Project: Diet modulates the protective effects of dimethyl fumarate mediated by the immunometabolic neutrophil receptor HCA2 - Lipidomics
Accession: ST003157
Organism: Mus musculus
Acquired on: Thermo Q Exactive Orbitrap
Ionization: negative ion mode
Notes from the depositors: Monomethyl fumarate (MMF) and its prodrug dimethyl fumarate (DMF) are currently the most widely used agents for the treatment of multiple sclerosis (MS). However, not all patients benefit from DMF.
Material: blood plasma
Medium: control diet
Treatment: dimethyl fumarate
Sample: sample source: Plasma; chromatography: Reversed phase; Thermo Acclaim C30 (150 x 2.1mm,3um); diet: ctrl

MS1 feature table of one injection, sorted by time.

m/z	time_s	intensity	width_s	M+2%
856.572	839	3.5e4	9	-
846.568	841	2.5e5	13	15
849.675	841	2.3e5	18	-
788.585	841	1.9e5	16	-
896.585	841	1.7e5	13	-
914.556	841	1.4e5	13	-
982.543	841	1.1e5	16	-
1032.560	841	7.3e4	13	-
1118.518	841	5.5e4	13	-
1100.548	841	5.2e4	11	-
888.602	841	3.7e4	21	-
820.612	843	2.5e5	20	18
1500.921	843	1.9e5	16	44
873.676	843	1.8e5	16	-
964.573	843	1.1e5	13	-
790.600	843	7.8e4	22	-
865.620	843	7.2e4	16	-
740.564	843	6.1e4	13	-
986.653	843	4.9e4	20	-
941.664	843	3.9e4	13	-
1168.536	843	3.5e4	10	-
766.580	845	3.1e5	14	13
918.664	845	1.9e5	20	-
953.625	845	1.7e5	19	19
852.637	845	1.4e5	12	43
1265.816	845	9.6e4	14	30
752.564	845	7.5e4	14	-
1157.589	845	7.4e4	18	-
834.569	845	6.5e4	12	-
998.645	845	4.4e4	10	-
902.557	845	4.2e4	10	-
808.628	845	3.5e4	22	-
862.669	846	4.3e5	12	15
885.638	846	3.3e5	22	14
757.626	846	2.3e5	21	12
1021.613	846	1.5e5	19	19
930.657	846	1.4e5	12	-
1089.600	846	1.1e5	19	-
1225.577	846	6.3e4	17	-
1293.565	846	5.1e4	17	-
892.458	846	4.2e4	82	-
708.619	849	5.5e4	13	-
812.585	851	4.0e5	15	-
662.613	851	7.8e4	15	-
982.603	851	6.9e4	24	-
1178.784	851	6.0e4	12	-
1091.518	851	5.5e4	9	-
1023.533	851	5.3e4	9	-
948.560	851	5.2e4	11	-
1159.507	851	3.8e4	9	-
1550.437	851	3.7e4	12	-
1016.548	851	3.5e4	9	-
1006.543	853	6.4e5	14	-
1074.530	853	4.5e5	14	23
1142.518	853	3.2e5	14	-
869.681	853	2.4e5	18	15
1210.505	853	2.3e5	14	-
1278.491	853	1.6e5	14	26
1346.479	853	1.3e5	11	26
914.616	853	1.2e5	19	-
1414.466	853	8.9e4	11	-
996.514	853	8.9e4	11	39
860.539	853	8.8e4	14	45
1193.795	853	8.7e4	12	-
928.527	853	8.0e4	11	-
1050.590	853	7.0e4	17	-
880.572	853	6.9e4	15	-
1064.501	853	6.6e4	14	-
887.558	853	6.4e4	14	-
1132.487	853	6.2e4	9	-
937.672	853	5.9e4	18	-
1224.517	853	5.8e4	9	-
1482.451	853	5.8e4	9	-
955.545	853	5.6e4	9	-
786.606	853	5.5e4	24	-
1156.530	853	5.4e4	11	-
1088.546	853	5.3e4	9	-
1360.494	853	5.1e4	9	-
1147.786	853	5.0e4	12	-
1200.474	853	4.9e4	9	-
1020.559	853	4.7e4	9	-
1118.578	853	4.5e4	21	-
1292.505	853	4.5e4	12	-
1186.566	853	4.1e4	17	-
906.589	855	3.5e5	16	19
960.636	855	2.2e5	18	-
974.576	855	1.9e5	16	19
1042.565	855	1.4e5	16	-
1110.552	855	9.4e4	16	-
830.635	855	8.9e4	7	-
1178.541	855	7.0e4	16	-
1164.600	855	6.7e4	22	-
1246.527	855	4.4e4	14	-
910.659	858	4.8e5	22	-
840.661	858	4.3e5	16	-
794.656	858	1.9e5	14	13
1028.624	858	1.2e5	18	-
1096.612	858	8.5e4	22	-
978.648	858	8.1e4	22	-
908.649	858	7.5e4	20	-
1232.586	858	5.5e4	16	-
1046.635	858	4.7e4	16	-
854.676	858	4.7e4	14	-
948.511	858	4.2e4	12	-
1495.909	858	3.8e4	18	-
872.688	860	6.5e5	14	16
826.682	860	4.5e5	12	17
1225.820	860	1.7e5	15	26
1179.815	860	1.1e5	12	-
848.666	860	5.0e4	14	-
1114.620	860	4.1e4	14	-
940.676	862	1.3e5	15	-
465.788	862	1.2e5	20	-
479.804	862	1.1e5	22	-
889.678	862	8.6e4	12	-
841.615	862	7.2e4	20	-
864.660	862	5.3e4	17	-
1293.808	862	4.7e4	9	-
1165.601	862	4.0e4	20	-
588.900	865	4.9e5	13	-
520.912	865	3.8e5	13	-
848.583	865	3.4e5	13	-
656.888	865	2.8e5	13	-
724.876	865	2.1e5	13	-
602.916	865	2.1e5	13	-
916.571	865	1.9e5	13	-
452.924	865	1.6e5	13	-
984.559	865	1.5e5	13	-
534.927	865	1.5e5	13	-
702.547	865	1.4e5	13	-
944.680	865	1.3e5	17	17
670.904	865	1.3e5	13	-
1052.546	865	1.2e5	13	-
934.620	865	1.2e5	20	-
792.864	865	1.2e5	13	-
738.892	865	1.0e5	13	-
1120.534	865	1.0e5	13	-
316.948	865	9.7e4	13	-
578.871	865	9.0e4	13	-
339.201	865	8.6e4	68	-
311.203	865	8.6e4	13	-
565.441	865	7.9e4	10	-
466.940	865	7.8e4	13	-
1188.520	865	7.7e4	10	-
646.860	865	7.5e4	15	-
806.879	865	6.8e4	20	-
384.936	865	6.6e4	18	-
714.847	865	6.3e4	13	-
860.852	865	6.1e4	18	-
510.883	865	5.9e4	43	-
459.328	865	5.1e4	32	-
960.446	865	4.9e4	79	-
928.840	865	4.9e4	18	-
344.999	865	4.7e4	94	-
782.835	865	4.5e4	35	-
1138.581	865	4.4e4	20	-
1199.798	865	4.1e4	9	-
774.582	865	3.9e4	10	-
698.876	865	3.7e4	18	-
1028.435	865	3.6e4	43	-
630.888	865	3.5e4	22	-
665.367	867	6.1e5	11	32
792.616	867	5.4e5	20	12
675.396	867	4.7e5	11	12
655.339	867	2.1e5	13	60
754.578	867	1.5e5	16	-
742.579	867	1.2e5	15	-
689.411	867	8.6e4	11	-
378.155	867	8.4e4	13	-
679.382	867	7.3e4	11	-
724.417	867	5.6e4	13	-
860.604	867	5.3e4	16	-
1455.554	867	5.3e4	22	-
896.639	867	4.8e4	14	-
294.180	867	4.4e4	10	-
582.883	867	3.9e4	41	-
742.543	867	3.8e4	37	-
928.591	867	3.8e4	20	-
874.867	867	3.6e4	22	-
828.577	867	3.5e4	18	-
814.645	870	3.7e5	16	-
768.639	870	2.0e5	16	-
1183.602	870	1.8e5	18	-
836.642	870	1.7e5	16	39
1251.588	870	1.3e5	18	-
1319.576	870	1.0e5	18	-
1387.564	870	8.4e4	18	-
680.622	870	8.1e4	11	-
394.892	870	5.5e4	22	-
726.629	870	5.2e4	11	-
1173.571	870	4.3e4	13	-
846.671	873	7.2e5	16	-
783.640	873	5.8e5	18	14
979.639	873	4.5e5	18	16
498.786	873	4.0e5	11	-
766.542	873	3.8e5	11	15
774.417	873	3.5e5	8	-
512.801	873	3.3e5	11	61
1047.626	873	3.2e5	18	19
984.711	873	3.0e5	11	26
